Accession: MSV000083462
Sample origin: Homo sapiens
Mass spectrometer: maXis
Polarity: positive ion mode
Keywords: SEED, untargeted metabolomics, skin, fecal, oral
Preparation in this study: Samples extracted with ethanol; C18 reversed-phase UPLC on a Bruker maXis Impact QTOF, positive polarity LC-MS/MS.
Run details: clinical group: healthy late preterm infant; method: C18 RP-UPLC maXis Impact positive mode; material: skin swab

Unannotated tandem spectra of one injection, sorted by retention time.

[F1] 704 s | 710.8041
365.1375: 230
366.1422: 89
621.4160: 48
706.4802: 52
706.8166: 153
707.1540: 999
707.4886: 461
707.8234: 142
708.1554: 88

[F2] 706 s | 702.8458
380.2481: 693
389.2520: 561
409.2675: 783
438.2878: 676
447.2950: 655
467.3113: 999
467.8090: 515
496.3320: 742
621.4233: 536
679.4623: 562

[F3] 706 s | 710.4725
365.1390: 175
706.4842: 176
706.8187: 999
707.1555: 862
707.4896: 430
707.8248: 95

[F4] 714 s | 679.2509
337.1067: 499
338.1051: 88
365.1353: 999
366.1399: 233
367.1381: 54
677.4094: 77

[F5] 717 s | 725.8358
380.2487: 57
409.7680: 38
438.2971: 43
447.3022: 48
448.2996: 35
467.8141: 59
496.3314: 35
496.8235: 40
679.4575: 47
725.8303: 999

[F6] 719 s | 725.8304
380.2491: 39
389.2526: 43
409.2675: 65
438.2888: 77
447.2919: 43
467.3105: 44
496.3328: 47
554.3672: 45
563.3784: 47
725.8333: 999

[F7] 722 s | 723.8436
117.0935: 483
175.1327: 589
409.2686: 797
438.2943: 937
467.3030: 696
496.3352: 612
525.3484: 999
554.8701: 438
621.4258: 449
679.4632: 847

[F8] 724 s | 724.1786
261.1332: 530
380.2504: 952
409.2685: 778
438.2906: 764
438.7925: 550
447.2954: 510
467.3077: 691
496.3357: 999
505.3336: 697

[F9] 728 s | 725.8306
389.2514: 10
409.2664: 18
438.2841: 13
438.7961: 10
467.3074: 12
496.3333: 19
505.3429: 11
621.4125: 13
679.4633: 11
725.8290: 999

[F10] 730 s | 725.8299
226.9530: 21
317.9029: 10
320.8612: 14
388.8587: 16
456.8384: 9
467.3065: 12
554.3680: 9
706.1501: 15
706.4851: 26
725.8312: 999

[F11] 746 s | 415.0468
105.0343: 303
149.0592: 999
150.0629: 81
150.9834: 118
168.9939: 54
195.0100: 94
212.9846: 125
239.0006: 154
265.0130: 58
283.0258: 241
